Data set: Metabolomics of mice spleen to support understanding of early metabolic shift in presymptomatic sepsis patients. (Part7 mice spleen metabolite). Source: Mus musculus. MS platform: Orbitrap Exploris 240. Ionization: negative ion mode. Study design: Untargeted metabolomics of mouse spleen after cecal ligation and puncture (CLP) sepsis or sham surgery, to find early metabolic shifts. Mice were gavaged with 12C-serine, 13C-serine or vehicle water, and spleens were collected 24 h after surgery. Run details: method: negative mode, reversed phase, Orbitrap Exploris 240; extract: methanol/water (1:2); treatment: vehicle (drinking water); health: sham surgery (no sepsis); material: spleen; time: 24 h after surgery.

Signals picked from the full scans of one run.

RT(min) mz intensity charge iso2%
6.45 438.073 3.2e5 1 -
6.45 428.045 2.0e5 - -
6.45 715.824 1.8e5 2 -
6.45 383.047 1.6e5 - -
6.45 393.076 1.5e5 - -
6.45 651.302 1.1e5 2 -
6.45 361.138 1.1e5 - -
6.45 336.170 9.5e4 - -
6.45 430.042 6.4e4 - -
6.46 330.204 3.2e5 - -
6.46 332.125 2.5e5 - -
6.46 346.198 1.1e5 - -
6.46 334.177 5.5e4 - -
6.47 314.209 2.0e5 - -
6.47 213.964 1.5e5 - -
6.47 734.838 9.9e4 2 -
6.47 428.202 9.3e4 - -
6.47 419.242 6.5e4 - -
6.48 388.094 3.6e5 - -
6.48 378.065 2.4e5 - -
6.48 436.134 1.9e5 - -
6.48 322.141 1.8e5 - -
6.48 848.418 1.3e5 2 -
6.48 358.118 1.2e5 - -
6.48 427.220 6.9e4 - -
6.48 357.215 5.8e4 - -
6.48 348.159 5.7e4 - -
6.48 571.803 5.4e4 - -
6.49 446.158 4.2e5 1 -
6.49 890.978 1.6e5 2 -
6.49 368.142 8.6e4 - -
6.49 395.161 7.9e4 - -
6.50 396.022 3.5e5 - -
6.50 375.121 2.7e5 - -
6.50 385.993 1.1e5 - -
6.50 419.197 9.6e4 - -
6.50 387.990 7.3e4 - -
6.50 614.320 6.6e4 - -
6.50 596.766 5.6e4 - -
6.51 525.276 3.8e5 - -
6.51 448.242 1.7e5 - -
6.51 371.266 1.3e5 - -
6.51 271.166 9.8e4 - -
6.51 423.220 7.4e4 - -
6.51 362.172 6.8e4 - -
6.51 791.388 6.7e4 - -
6.51 596.314 6.0e4 - -
6.51 444.228 5.6e4 - -
6.51 339.153 4.5e4 - -
6.53 377.133 4.0e5 - -
6.53 385.246 3.6e5 1 -
6.53 388.005 3.1e5 - -
6.53 363.065 3.0e5 - -
6.53 421.223 2.7e5 - -
6.53 318.110 2.6e5 - -
6.53 307.130 2.4e5 - -
6.53 331.128 2.2e5 - -
6.53 390.002 1.9e5 1 -
6.53 353.036 1.5e5 - -
6.53 399.273 1.4e5 - -
6.53 389.013 1.4e5 - -
6.53 365.065 1.2e5 - -
6.53 362.057 1.2e5 - -
6.53 816.427 1.1e5 - -
6.53 406.067 1.1e5 - -
6.53 399.115 9.6e4 - -
6.53 421.040 9.2e4 - -
6.53 379.109 8.0e4 - -
6.53 476.050 7.0e4 - -
6.53 257.049 6.8e4 - -
6.53 300.099 6.7e4 - -
6.53 411.011 5.3e4 - -
6.53 478.181 4.9e4 - -
6.53 151.040 4.8e4 - -
6.54 449.204 2.2e5 1 -
6.54 559.260 2.1e5 - -
6.54 916.461 1.8e5 3 -
6.54 440.035 1.8e5 - -
6.54 430.006 1.2e5 - -
6.54 443.251 1.1e5 - -
6.54 508.996 7.6e4 - -
6.54 358.198 6.8e4 - -
6.55 760.426 1.1e5 - -
6.55 786.400 7.3e4 - -
6.55 878.452 5.5e4 - -
6.55 528.230 4.9e4 - -
6.56 125.873 3.0e5 - -
6.56 343.199 2.0e5 - -
6.56 867.923 9.3e4 2 -
6.56 501.218 5.1e4 - -
6.57 834.458 9.5e4 - -
6.57 573.764 9.1e4 2 -
6.58 654.335 2.4e5 2 -
6.58 538.245 1.5e5 2 -
6.58 441.129 1.2e5 - -
6.58 334.177 8.6e4 - -
6.58 402.076 6.7e4 - -
6.58 258.146 6.3e4 - -
6.58 430.181 5.4e4 - -
6.58 370.139 5.4e4 - -
6.58 452.000 5.1e4 - -
6.59 472.058 2.0e5 1 -
6.59 316.188 1.8e5 1 -
6.59 375.171 1.7e5 - -
6.59 571.314 1.4e5 - -
6.59 427.060 1.4e5 - -
6.59 395.123 1.3e5 - -
6.59 462.029 1.2e5 - -
6.59 403.200 1.1e5 - -
6.59 187.007 9.9e4 - -
6.59 924.430 5.9e4 2 -
6.59 495.047 5.4e4 - -
6.60 344.219 3.7e5 - -
6.60 586.267 3.4e5 1 -
6.60 286.177 2.4e5 - -
6.60 357.164 2.4e5 - -
6.60 576.239 2.4e5 - -
6.60 368.036 2.4e5 - -
6.60 343.096 2.3e5 - -
6.60 413.204 1.7e5 - -
6.60 311.159 1.7e5 - -
6.60 333.068 1.6e5 - -
6.60 370.033 1.5e5 - -
6.60 645.811 1.3e5 2 -
6.60 342.088 1.2e5 - -
6.60 369.044 1.1e5 - -
6.60 386.099 1.0e5 - -
6.60 485.224 1.0e5 - -
6.60 568.261 1.0e5 - -
6.60 345.096 1.0e5 - -
6.60 456.295 1.0e5 - -
6.60 411.084 9.7e4 - -
6.60 414.186 9.3e4 - -
6.60 379.146 8.9e4 - -
6.60 489.027 8.1e4 - -
6.60 112.988 7.9e4 - -
6.60 371.040 7.6e4 - -
6.60 384.099 7.1e4 - -
6.60 401.071 6.6e4 - -
6.60 279.148 6.3e4 - -
6.60 456.081 5.8e4 - -
6.60 332.060 5.7e4 - -
6.60 359.140 5.6e4 - -
6.60 391.042 5.2e4 - -
6.60 376.070 5.2e4 - -
6.60 479.072 4.9e4 - -
6.60 392.049 4.5e4 - -
6.61 479.190 3.4e5 - -
6.61 462.200 2.1e5 - -
6.61 452.171 1.7e5 - -
6.61 475.177 1.6e5 - -
6.61 366.146 1.5e5 - -
6.61 497.223 1.4e5 - -
6.61 416.194 1.3e5 - -
6.61 419.207 9.1e4 - -
6.61 272.162 9.1e4 - -
6.61 446.226 6.7e4 - -
6.61 445.230 4.9e4 - -
6.61 429.236 4.6e4 - -
6.62 517.195 7.6e4 - -
6.62 428.202 5.1e4 - -
6.62 314.209 4.6e4 - -
6.64 555.316 1.2e5 1 -
6.64 519.208 9.9e4 - -
6.65 390.204 1.3e5 - -
6.65 827.395 9.2e4 2 -
6.65 373.123 8.1e4 - -
6.66 326.209 2.6e5 - -
6.66 428.288 1.2e5 - -
6.66 360.196 1.2e5 - -
6.66 316.188 1.1e5 - -
6.66 159.066 1.0e5 - -
6.66 440.202 8.9e4 - -
6.66 279.084 6.2e4 - -
6.66 791.875 6.2e4 - -
6.67 373.188 3.9e5 1 -
6.67 364.201 3.7e5 1 30
6.67 598.271 2.9e5 1 -
6.67 391.220 2.1e5 1 -
6.67 520.255 2.0e5 1 -
6.67 241.120 1.6e5 - -
6.67 484.278 1.5e5 - -
6.67 547.274 1.2e5 - -
6.67 904.959 1.1e5 2 -
6.67 380.230 8.1e4 - -
6.67 543.262 8.0e4 - -
6.67 396.212 7.2e4 - -
6.67 427.141 5.5e4 - -
6.68 572.404 3.7e5 - -
6.68 954.803 1.2e5 3 -
6.68 344.183 6.9e4 - -
6.68 211.018 6.4e4 - -
6.68 917.128 5.6e4 - -
6.69 380.062 1.8e5 - -
6.69 883.936 1.8e5 2 -
6.69 368.036 1.5e5 - -
6.69 357.164 1.4e5 - -
6.69 916.795 1.1e5 - -
6.69 343.096 1.0e5 - -
6.69 311.159 9.2e4 - -
6.70 330.204 3.1e5 - -
6.70 430.006 2.7e5 - -
6.70 364.188 2.1e5 - -
6.70 444.197 1.4e5 - -
6.70 409.106 1.3e5 - -
6.70 419.977 8.9e4 - -
6.70 432.003 8.6e4 - -
6.70 363.100 8.4e4 - -
6.70 748.360 5.4e4 - -
6.70 478.181 5.2e4 - -
6.71 334.123 1.9e5 - -
6.72 580.772 4.9e4 - -
6.74 316.167 2.3e5 - -
6.74 405.251 1.7e5 - -
6.74 92.920 1.0e5 - -
6.74 490.181 5.7e4 - -
6.75 121.029 1.3e5 - -
6.75 227.104 8.9e4 - -
6.75 359.055 5.2e4 - -
6.75 341.935 5.1e4 - -
6.75 371.230 4.8e4 - -
6.76 243.135 1.8e5 - -
6.76 452.238 9.9e4 - -
6.76 320.162 9.8e4 - -
6.76 492.197 9.6e4 - -
6.76 401.241 9.4e4 - -
6.76 374.222 7.2e4 - -
6.76 334.178 6.9e4 - -
6.76 275.105 5.7e4 - -
6.76 300.135 5.2e4 - -
6.76 158.082 4.7e4 - -
6.77 412.049 3.6e5 - -
6.77 128.878 1.9e5 - -
6.77 399.261 1.9e5 1 -
6.77 414.047 1.2e5 - -
6.77 660.279 9.3e4 1 -
6.77 153.900 9.3e4 - -
6.77 207.012 7.8e4 - -
6.77 245.887 5.2e4 - -
6.78 126.881 2.7e5 - -
6.78 307.130 1.8e5 - -
6.78 134.865 1.3e5 - -
6.78 185.845 1.2e5 - -
6.78 233.861 6.8e4 - -
6.78 223.902 5.3e4 - -
6.78 161.850 5.2e4 - -
6.79 132.868 2.0e5 - -
6.79 205.840 1.2e5 - -
6.79 331.141 8.9e4 - -
6.79 344.219 6.5e4 - -
6.79 445.134 5.9e4 - -
6.79 159.066 4.8e4 - -
6.80 217.866 3.5e5 - -
6.80 513.255 3.4e5 1 -
6.80 183.848 1.9e5 - -
6.80 435.238 1.6e5 1 24
6.80 243.890 1.3e5 - -
6.80 219.845 1.1e5 - -
6.80 462.257 1.0e5 - -
6.80 189.858 7.5e4 - -
6.80 221.843 7.4e4 - -
6.80 195.874 7.0e4 - -
6.80 445.267 7.0e4 - -
6.80 136.863 6.3e4 - -
6.80 133.907 6.1e4 - -
6.80 168.836 4.5e4 - -
6.81 442.217 3.2e5 1 -
6.81 293.114 2.0e5 - -
6.81 129.867 5.8e4 - -
6.82 461.090 5.7e4 - -
6.82 102.933 4.5e4 - -
6.83 314.209 3.8e5 - -
6.83 330.204 1.9e5 - -
6.83 428.202 1.3e5 - -
6.83 890.944 7.3e4 - -
6.83 271.065 5.9e4 - -
6.85 345.143 3.9e5 - -
6.85 654.236 3.5e5 - -
6.85 377.081 3.2e5 - -
6.85 420.083 1.6e5 - -
6.85 445.068 1.5e5 - -
6.85 379.081 1.5e5 - -
6.85 406.084 1.4e5 - -
6.85 435.056 1.4e5 - -
6.85 413.131 1.4e5 - -
6.85 563.194 1.3e5 - -
6.85 376.073 1.2e5 - -
6.85 367.052 1.2e5 - -
6.85 418.084 1.1e5 - -
6.85 490.066 9.7e4 - -
6.85 523.011 9.5e4 - -
6.85 425.027 9.1e4 - -
6.85 410.054 8.5e4 - -
6.85 513.056 8.2e4 - -
6.85 903.496 7.8e4 2 -
6.85 377.041 7.1e4 - -
6.85 331.036 6.4e4 - -
6.85 590.999 6.0e4 - -
6.85 335.115 5.3e4 - -
6.85 381.076 5.1e4 - -
6.86 300.193 2.5e5 - -
6.86 641.258 1.7e5 - -
6.86 357.214 1.5e5 - -
6.86 498.342 1.0e5 - -
6.86 236.979 7.9e4 - -
6.86 230.140 6.3e4 - -
6.87 624.268 4.0e5 1 -
6.87 692.255 2.7e5 1 -
6.87 673.314 1.7e5 2 -
6.87 614.239 1.5e5 - -
6.87 340.224 1.3e5 - -
6.87 637.245 1.1e5 - -
6.87 578.262 1.0e5 - -
6.87 709.341 7.1e4 - -
6.87 723.186 6.8e4 - -
6.87 713.157 6.4e4 - -
6.88 937.459 1.4e5 - -
6.89 350.151 2.3e5 - -
6.89 844.446 6.6e4 2 -
6.89 270.971 5.1e4 - -
6.89 371.230 4.9e4 - -
6.90 357.128 2.3e5 - -
6.90 545.252 2.1e5 - -
6.90 289.141 1.8e5 - -
6.90 207.837 1.3e5 - -
6.90 243.135 1.0e5 - -
6.90 362.209 7.0e4 - -
6.90 198.114 5.0e4 - -
6.90 102.933 4.8e4 - -
6.91 562.268 2.6e5 1 -
6.91 138.907 1.4e5 - -
6.91 219.863 6.9e4 - -
6.91 617.331 4.6e4 - -
6.92 456.063 2.1e5 - -
6.92 446.034 1.4e5 - -
6.92 372.214 7.8e4 - -
6.92 379.127 5.4e4 - -
6.94 461.089 9.9e4 - -
6.94 358.198 8.4e4 - -
6.94 348.193 8.1e4 - -
6.94 430.160 6.7e4 - -
6.94 451.061 5.8e4 - -
6.94 723.336 4.7e4 1 -
6.95 274.166 7.1e4 - -
6.95 522.050 6.2e4 - -
6.95 344.219 5.9e4 - -
6.95 791.324 4.5e4 - -
6.96 748.848 2.8e5 2 -
6.96 384.175 1.9e5 - -
6.96 827.882 1.0e5 2 -
6.96 333.178 1.0e5 - -
6.96 378.204 5.1e4 - -
6.97 514.325 7.6e4 - -
6.97 487.306 7.1e4 - -
6.97 494.155 5.6e4 - -
6.97 819.324 5.4e4 2 -
6.98 459.283 3.8e5 1 -
6.98 413.277 2.7e5 1 -
6.98 472.260 2.2e5 1 -
6.98 386.155 1.2e5 - -
6.98 272.162 1.2e5 - -
6.99 498.330 1.2e5 - -
6.99 612.323 5.1e4 - -
7.00 405.236 4.0e5 1 -
7.00 171.066 2.6e5 - -
7.00 410.227 2.2e5 - -
7.00 441.157 1.6e5 - -
7.00 442.165 1.6e5 - -
7.00 401.223 1.3e5 - -
7.00 478.215 1.2e5 - -
7.00 431.128 1.1e5 - -
7.00 468.113 1.0e5 - -
7.00 487.162 9.8e4 - -
7.00 432.135 9.3e4 - -
7.00 395.151 7.7e4 - -
7.00 334.177 7.6e4 - -
7.00 196.025 7.1e4 - -
7.00 478.142 6.8e4 - -
7.00 398.160 6.8e4 - -
7.00 471.168 6.7e4 - -
7.00 396.159 6.6e4 - -
7.00 437.163 6.1e4 - -
7.00 127.076 5.8e4 - -
7.01 872.957 2.8e5 2 -
7.01 350.151 2.0e5 - -
7.01 199.043 7.6e4 - -
7.01 770.869 5.4e4 - -
7.01 799.874 4.6e4 - -
7.01 318.005 4.4e4 - -
7.02 244.985 2.7e5 - -
7.02 180.989 1.4e5 - -
7.02 734.850 1.0e5 2 -
7.04 490.218 7.2e4 - -
7.04 458.212 6.5e4 - -
7.04 374.211 5.8e4 - -
7.05 274.112 1.8e5 - -
7.05 376.224 1.6e5 1 -
7.06 557.331 2.0e5 - -
7.06 157.087 5.1e4 - -
7.06 334.036 4.6e4 - -
